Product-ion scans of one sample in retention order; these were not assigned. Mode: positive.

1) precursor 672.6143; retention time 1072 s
654.490 : 100 / 655.469 : 48 / 656.489 : 21 / 636.497 : 20 / 358.224 : 15 / 637.443 : 11 / 653.352 : 4 / 376.256 : 4 / 670.506 : 4 / 638.424 : 3 / 424.286 : 3 / 359.121 : 3 / 645.553 : 2 / 632.293 : 2 / 615.394 : 2 / 652.666 : 2

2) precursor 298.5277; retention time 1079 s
279.141 : 100 / 255.888 : 73 / 163.105 : 67 / 275.773 : 45 / 262.022 : 44 / 240.178 : 38 / 268.991 : 31 / 252.284 : 31 / 278.242 : 25 / 280.147 : 23 / 253.084 : 21 / 211.147 : 20 / 281.210 : 20 / 225.084 : 19 / 155.866 : 19 / 250.741 : 18 / 254.243 : 17 / 139.940 : 15 / 256.888 : 14

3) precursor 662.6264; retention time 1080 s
549.248 : 100 / 336.130 : 94 / 449.199 : 30 / 550.252 : 24 / 337.138 : 13 / 218.077 : 12 / 551.233 : 12 / 354.126 : 9 / 495.229 : 8 / 450.230 : 7 / 607.181 : 5 / 236.110 : 5 / 467.242 : 5 / 338.158 : 4 / 607.353 : 3 / 196.144 : 3 / 552.299 : 3 / 219.099 : 2 / 646.103 : 2

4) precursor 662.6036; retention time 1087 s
549.245 : 100 / 336.146 : 77 / 449.206 : 27 / 550.239 : 25 / 337.142 : 19 / 551.263 : 16 / 218.104 : 15 / 607.323 : 11 / 354.167 : 11 / 495.260 : 8 / 236.130 : 4 / 450.247 : 3 / 467.286 : 3 / 654.252 : 3 / 338.107 : 2 / 643.196 : 2

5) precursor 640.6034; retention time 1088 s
196.096 : 100 / 214.104 : 60 / 427.235 : 37 / 527.225 : 34 / 612.270 : 14 / 197.094 : 13 / 528.317 : 10 / 428.077 : 9 / 186.088 : 7 / 426.812 : 4 / 553.121 : 4 / 314.167 : 4 / 445.172 : 4 / 315.239 : 4 / 198.191 : 3 / 257.151 : 3 / 621.415 : 3 / 399.179 : 3 / 620.011 : 3 / 620.485 : 3 / 484.546 : 3 / 215.084 : 3 / 542.838 : 3 / 287.036 : 2 / 599.732 : 2 / 561.217 : 2 / 638.547 : 2 / 312.084 : 2

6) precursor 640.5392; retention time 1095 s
196.082 : 100 / 214.109 : 56 / 527.230 : 33 / 427.237 : 23 / 612.309 : 18 / 197.143 : 7 / 445.227 : 7 / 621.098 : 6 / 528.276 : 6 / 613.427 : 5 / 617.953 : 4 / 622.223 : 4 / 593.604 : 4 / 590.591 : 4 / 185.993 : 4 / 589.745 : 3 / 623.935 : 3 / 553.208 : 3 / 415.184 : 3 / 621.406 : 3 / 431.295 : 3 / 441.995 : 3 / 615.149 : 3 / 541.200 : 3 / 581.592 : 2 / 599.298 : 2 / 478.085 : 2 / 625.538 : 2 / 352.303 : 2 / 513.129 : 2 / 558.926 : 2 / 611.336 : 2 / 211.053 : 2 / 623.200 : 2 / 526.555 : 2 / 619.720 : 2

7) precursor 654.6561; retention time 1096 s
210.121 : 100 / 445.233 : 40 / 196.083 : 34 / 214.100 : 25 / 441.248 : 17 / 541.224 : 14 / 527.224 : 14 / 228.128 : 11 / 446.233 : 11 / 427.223 : 9 / 626.413 : 6 / 612.474 : 6 / 211.172 : 6 / 542.213 : 6 / 634.457 : 5 / 456.137 : 5 / 458.993 : 5 / 627.215 : 5 / 416.053 : 5 / 642.363 : 4 / 635.728 : 4 / 635.143 : 4 / 459.206 : 4 / 524.653 : 4 / 637.360 : 4 / 343.120 : 3 / 573.268 : 3 / 632.920 : 3 / 578.077 : 3 / 640.330 : 3 / 573.894 : 3 / 543.222 : 3 / 636.323 : 3 / 590.299 : 3 / 460.191 : 3 / 593.509 : 3

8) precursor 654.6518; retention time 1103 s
210.133 : 100 / 445.269 : 70 / 196.079 : 43 / 214.109 : 27 / 626.273 : 21 / 553.703 : 19 / 441.270 : 16 / 541.159 : 15 / 456.148 : 15 / 527.172 : 12 / 574.288 : 10 / 630.947 : 10 / 446.178 : 9 / 228.080 : 9 / 391.054 : 8 / 573.241 : 7 / 639.381 : 7 / 555.642 : 6 / 427.341 : 6 / 639.039 : 6 / 633.585 : 6 / 186.119 : 6 / 197.190 : 5 / 525.719 : 5 / 627.340 : 5 / 616.697 : 5 / 530.841 : 5 / 411.353 : 5 / 580.542 : 5 / 215.061 : 4 / 606.942 : 4 / 596.541 : 4 / 617.211 : 4 / 607.610 : 4 / 621.178 : 4 / 346.296 : 4

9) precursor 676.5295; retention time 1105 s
563.245 : 100 / 336.131 : 80 / 463.230 : 42 / 350.096 : 37 / 549.260 : 34 / 448.245 : 30 / 562.272 : 21 / 449.193 : 17 / 337.124 : 17 / 564.311 : 15 / 464.277 : 13 / 550.273 : 12 / 656.471 : 10 / 232.056 : 10 / 565.199 : 9 / 595.297 : 9 / 218.130 : 9 / 351.227 : 9 / 654.329 : 6 / 655.273 : 6 / 352.158 : 6 / 674.403 : 6 / 450.266 : 6 / 597.292 : 5 / 481.323 : 5 / 577.349 : 5 / 596.221 : 4 / 352.382 : 4 / 656.655 : 4 / 631.180 : 4 / 599.617 : 4 / 583.981 : 4 / 576.162 : 4 / 654.957 : 4 / 303.178 : 4 / 636.086 : 4

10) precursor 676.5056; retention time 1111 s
563.258 : 100 / 336.142 : 58 / 350.153 : 41 / 549.269 : 39 / 562.250 : 33 / 463.234 : 30 / 448.230 : 27 / 564.302 : 23 / 449.170 : 19 / 565.247 : 14 / 464.237 : 12 / 232.125 : 10 / 218.089 : 10 / 337.023 : 8 / 595.124 : 8 / 578.372 : 8 / 368.179 : 7 / 354.099 : 7 / 655.690 : 7 / 595.295 : 6 / 550.187 : 6 / 337.189 : 6 / 557.402 : 6 / 351.232 : 6 / 450.231 : 6 / 430.207 : 5 / 604.459 : 5 / 629.451 : 5 / 585.831 : 5 / 631.321 : 5 / 596.421 : 5 / 573.866 : 5 / 648.053 : 5 / 636.337 : 5 / 655.969 : 5 / 196.228 : 4

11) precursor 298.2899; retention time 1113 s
227.171 : 100 / 281.004 : 60 / 268.936 : 58 / 279.039 : 45 / 275.759 : 45 / 279.803 : 44 / 262.960 : 42 / 213.147 : 39 / 223.147 : 37 / 133.178 : 31 / 229.147 : 31 / 273.729 : 30 / 186.866 : 30 / 237.896 : 28 / 251.772 : 26 / 256.022 : 26 / 125.152 : 24 / 235.022 : 23 / 281.250 : 22 / 109.050 : 22 / 195.084 : 21 / 211.085 : 20 / 270.082 : 20

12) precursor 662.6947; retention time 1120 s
549.252 : 100 / 336.127 : 74 / 543.346 : 37 / 449.201 : 35 / 551.257 : 29 / 550.256 : 22 / 607.279 : 16 / 495.205 : 12 / 337.140 : 12 / 218.112 : 12 / 496.249 : 9 / 354.049 : 8 / 552.254 : 8 / 450.162 : 5 / 544.353 : 5 / 545.407 : 5 / 616.547 : 4 / 608.283 : 3 / 236.022 : 3 / 603.594 : 3 / 322.150 : 3 / 581.108 : 3 / 562.551 : 2 / 338.136 : 2 / 649.759 : 2 / 564.564 : 2 / 649.128 : 2 / 647.386 : 2 / 440.537 : 2 / 623.907 : 2

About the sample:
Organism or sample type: Fungi
Acquired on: amaZon X
Preparation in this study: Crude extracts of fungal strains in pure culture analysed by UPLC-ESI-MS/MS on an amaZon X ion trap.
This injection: method: UPLC-ESI-MS/MS, amaZon X; material: crude extract of pure fungal culture; setting: root endosphere isolate
Study: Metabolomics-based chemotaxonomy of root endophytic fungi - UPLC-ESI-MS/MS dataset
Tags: Endophytes, Fungi
Repository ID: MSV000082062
